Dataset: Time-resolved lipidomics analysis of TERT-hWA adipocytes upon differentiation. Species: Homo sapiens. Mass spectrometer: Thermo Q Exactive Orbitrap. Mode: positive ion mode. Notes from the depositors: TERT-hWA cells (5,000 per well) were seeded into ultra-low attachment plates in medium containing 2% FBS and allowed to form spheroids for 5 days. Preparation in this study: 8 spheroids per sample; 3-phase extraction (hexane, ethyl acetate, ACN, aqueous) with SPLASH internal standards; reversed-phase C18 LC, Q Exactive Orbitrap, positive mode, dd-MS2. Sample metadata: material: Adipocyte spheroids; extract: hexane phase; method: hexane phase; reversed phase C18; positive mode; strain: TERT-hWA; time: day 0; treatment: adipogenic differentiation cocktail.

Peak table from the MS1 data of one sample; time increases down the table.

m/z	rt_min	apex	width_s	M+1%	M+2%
308.941	31.31	1.2e5	299	-	-
269.075	31.31	5.6e4	24	-	-
267.158	31.36	1.2e5	928	-	-
352.983	31.36	1.0e5	286	-	-
255.121	31.36	8.4e4	598	-	-
367.210	31.36	5.3e4	21	-	-
303.985	31.36	5.3e4	24	-	-
384.208	31.40	1.5e5	1078	-	-
260.150	31.40	1.2e5	608	-	-
352.234	31.40	6.1e4	117	-	-
304.212	31.40	5.8e4	48	-	-
334.295	31.40	4.7e4	29	-	-
283.176	31.44	6.6e4	414	-	-
392.229	31.44	6.2e4	72	-	-
658.511	31.49	1.5e5	867	37	-
378.901	31.49	7.1e4	37	-	-
761.222	31.49	6.8e4	462	-	-
563.822	31.49	5.9e4	119	-	-
251.126	31.53	1.4e5	600	-	-
455.314	31.53	6.1e4	95	-	-
353.230	31.53	6.0e4	32	-	-
463.132	31.53	5.9e4	85	-	-
305.245	31.58	5.3e4	11	-	-
274.172	31.58	5.2e4	13	-	-
313.163	31.62	1.7e5	718	-	-
281.136	31.62	9.9e4	712	-	-
385.184	31.66	1.3e5	595	-	-
420.969	31.66	1.2e5	215	-	-
337.235	31.66	8.8e4	592	-	-
415.273	31.71	1.6e5	262	-	-
351.330	31.71	1.2e5	731	-	-
429.262	31.71	1.2e5	315	-	-
380.228	31.71	5.6e4	21	-	-
439.872	31.71	5.5e4	111	-	-
456.230	31.75	6.3e4	130	-	-
520.437	31.75	5.5e4	21	-	-
387.136	31.80	5.5e4	42	-	-
437.876	31.84	1.8e5	840	-	-
381.189	31.84	1.0e5	702	-	-
385.235	31.84	9.9e4	284	-	-
362.228	31.84	5.6e4	19	-	-
272.222	31.84	5.5e4	29	-	-
279.194	31.84	4.7e4	32	-	-
293.136	31.89	8.3e4	592	-	-
364.931	31.89	5.0e4	21	-	-
616.816	31.93	1.0e5	196	-	-
271.153	31.93	1.0e5	888	-	-
442.302	31.93	9.9e4	294	-	-
343.173	31.93	9.3e4	587	-	-
557.446	31.93	8.2e4	710	-	-
774.274	31.93	7.9e4	127	-	-
562.521	31.93	7.8e4	98	-	-
832.242	31.93	6.9e4	130	80	-
353.194	31.93	6.8e4	98	-	-
442.215	31.93	5.2e4	26	-	-
281.174	31.97	1.6e5	603	-	-
428.199	31.97	1.5e5	600	-	-
391.108	31.97	1.2e5	244	-	-
686.440	31.97	7.8e4	191	-	-
524.396	31.97	6.2e4	61	-	-
820.780	31.97	5.8e4	29	-	-
421.889	31.97	5.6e4	37	-	-
293.173	32.02	1.4e5	592	-	-
381.341	32.02	6.7e4	387	-	-
777.813	32.06	8.0e4	111	-	-
441.211	32.06	6.5e4	122	-	-
281.211	32.06	5.1e4	24	-	-
477.906	32.11	7.1e4	175	-	-
478.927	32.11	6.8e4	45	-	-
374.218	32.11	5.4e4	16	-	-
830.808	32.11	5.4e4	16	-	-
327.142	32.15	2.0e5	592	-	-
682.807	32.15	1.4e5	194	-	-
327.179	32.15	1.1e5	672	-	-
684.804	32.15	9.7e4	199	-	-
455.314	32.15	8.0e4	34	-	-
538.164	32.15	6.2e4	32	-	-
624.931	32.15	5.1e4	19	-	-
365.194	32.15	5.1e4	32	-	-
303.985	32.15	5.0e4	45	-	-
284.994	32.19	1.5e5	307	-	-
602.851	32.19	1.1e5	302	-	-
641.838	32.19	9.4e4	270	-	-
454.294	32.19	7.8e4	183	-	-
752.792	32.19	7.3e4	154	-	-
348.202	32.19	6.4e4	21	-	-
585.477	32.19	6.2e4	37	-	-
367.173	32.24	9.6e4	611	-	-
399.200	32.24	8.2e4	576	-	-
626.213	32.24	7.0e4	201	-	-
300.114	32.24	5.5e4	58	-	-
301.163	32.28	6.5e4	37	-	-
498.401	32.28	6.2e4	74	-	-
601.472	32.28	6.1e4	29	-	-
555.466	32.28	5.7e4	64	-	-
367.210	32.28	5.5e4	45	-	-
281.100	32.28	4.9e4	24	-	-
349.060	32.33	1.6e5	241	-	-
567.322	32.33	1.4e5	236	-	-
323.147	32.33	1.4e5	598	-	-
